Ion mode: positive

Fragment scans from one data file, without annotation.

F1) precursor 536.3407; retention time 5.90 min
TALL | 59.0614
MEDIUM | 281.0457,337.2727
SHORT | 44.0493,147.0652,221.0830,326.9659,341.0210,415.0323,478.2946

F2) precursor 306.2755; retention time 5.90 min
TALL | 57.0638,73.0626,99.1190,115.0684,167.0732,236.1996,246.0840,288.1733,306.2722

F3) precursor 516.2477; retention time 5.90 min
TALL | 455.1832,473.2036
SHORT | 101.0218,161.9655,180.0060,305.0827,319.1804,457.2085,457.2415,514.6218

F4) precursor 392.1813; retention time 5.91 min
TALL | 149.0248,150.0282
MEDIUM | 97.1032,125.0052,161.1313,189.1608,331.1011

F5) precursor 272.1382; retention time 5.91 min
TALL | 79.0532,136.0588,240.0892,243.1024,255.0964,255.1120
MEDIUM | 71.0834,123.9672,164.0247,228.0869

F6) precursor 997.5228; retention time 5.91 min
TALL | 520.3369
MEDIUM | 518.3167
SHORT | 502.3244,519.3295,521.3389,522.3259

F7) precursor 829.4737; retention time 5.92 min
TALL | 829.4622
MEDIUM | 638.7839,644.4903,682.9659,728.8638,826.8464

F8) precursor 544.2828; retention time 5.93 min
TALL | 335.2602,433.2269
MEDIUM | 155.0018,179.0312,184.0737,257.0596,304.2516,327.2414,415.1971,485.2799

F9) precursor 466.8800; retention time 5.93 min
TALL | 44.0521,62.0598,104.1016,104.1044,184.0714,326.2742
MEDIUM | 57.0691,313.2467,313.3237,449.2894

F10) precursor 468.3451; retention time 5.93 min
TALL | 44.0493
MEDIUM | 62.0598,75.0447
SHORT | 71.0860,98.9837,104.1059,155.0084,173.0216,184.0732,327.3240

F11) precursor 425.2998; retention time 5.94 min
TALL | 71.0848,71.0871,75.0472,85.1144,225.1017,283.2137,389.2997

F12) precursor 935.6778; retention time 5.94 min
TALL | 468.3397
MEDIUM | 454.2944,482.3214
SHORT | 450.3297

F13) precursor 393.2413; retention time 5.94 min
TALL | 91.0549,128.0836,149.0230,155.0067,349.1092

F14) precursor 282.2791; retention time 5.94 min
TALL | 151.0277,246.6143,266.0092

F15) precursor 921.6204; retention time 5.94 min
TALL | 454.2925,468.3438
MEDIUM | 436.2760,454.2745
SHORT | 62.0599,313.2766,425.2887,450.3397,921.6213

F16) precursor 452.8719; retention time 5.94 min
TALL | 44.0493,311.2538,312.2594
MEDIUM | 62.0609
SHORT | 45.0539,62.0576,81.0729,280.2659,281.2695,435.3359

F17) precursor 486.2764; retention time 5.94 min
TALL | 44.0492,335.2534,345.2667,433.2306
MEDIUM | 62.0597,137.1311,155.0082,194.1569,235.2111,313.2612

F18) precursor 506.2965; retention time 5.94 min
TALL | 104.1072,447.1862
MEDIUM | 86.1033,155.0624,189.0833,244.0922,334.2270,410.1686,447.1685,463.2450

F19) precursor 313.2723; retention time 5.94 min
TALL | 43.0533,57.0670,67.0517,71.0872,81.0666,83.0858,103.0210,313.2716
MEDIUM | 79.0547,79.0559

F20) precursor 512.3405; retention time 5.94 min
TALL | 59.0615,313.2741
SHORT | 44.0503,282.2844

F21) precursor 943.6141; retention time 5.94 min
TALL | 468.3420,476.2772,490.3202
SHORT | 450.3320,452.2749,458.2728,474.2680,490.2953,492.2291,899.5505

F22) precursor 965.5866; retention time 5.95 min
TALL | 498.2518
MEDIUM | 490.3182,498.2361,512.2000,514.2083,904.4501
SHORT | 509.5558,886.3847

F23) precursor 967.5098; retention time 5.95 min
TALL | 500.2793,514.2142,514.2301
MEDIUM | 492.2579,498.2577,499.2538,516.2456,888.4230,906.4542
SHORT | 438.2404

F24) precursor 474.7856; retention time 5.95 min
TALL | 413.2054,431.2215,432.2212
MEDIUM | 59.0614,120.9684,311.2511,312.2591,351.2456,414.2126
SHORT | 303.2553

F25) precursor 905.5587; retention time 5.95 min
TALL | 452.2766,454.2925
MEDIUM | 434.2509
SHORT | 311.2539,313.2691,436.2672,453.2945,905.5610

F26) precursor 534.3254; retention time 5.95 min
TALL | 59.0604
MEDIUM | 476.2697
SHORT | 42.0350,104.1073,335.2489,432.1926,458.2476,534.3234

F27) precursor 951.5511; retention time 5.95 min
TALL | 476.2728,498.2618
SHORT | 335.2694,458.2596,474.2362,500.2615

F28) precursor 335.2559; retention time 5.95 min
TALL | 95.0902,145.1006
MEDIUM | 79.0560,79.0585,85.0226,93.0684,105.0671,119.0876,135.1168

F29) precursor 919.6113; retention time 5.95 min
TALL | 452.2701,468.3462
MEDIUM | 468.3250
SHORT | 311.2585,425.3055,434.2650,450.3332,454.2770,454.2979,466.2994

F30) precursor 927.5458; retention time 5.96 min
TALL | 452.2740,474.2641,476.2824
MEDIUM | 458.2630
SHORT | 335.2543,434.2747,458.2509,927.5337
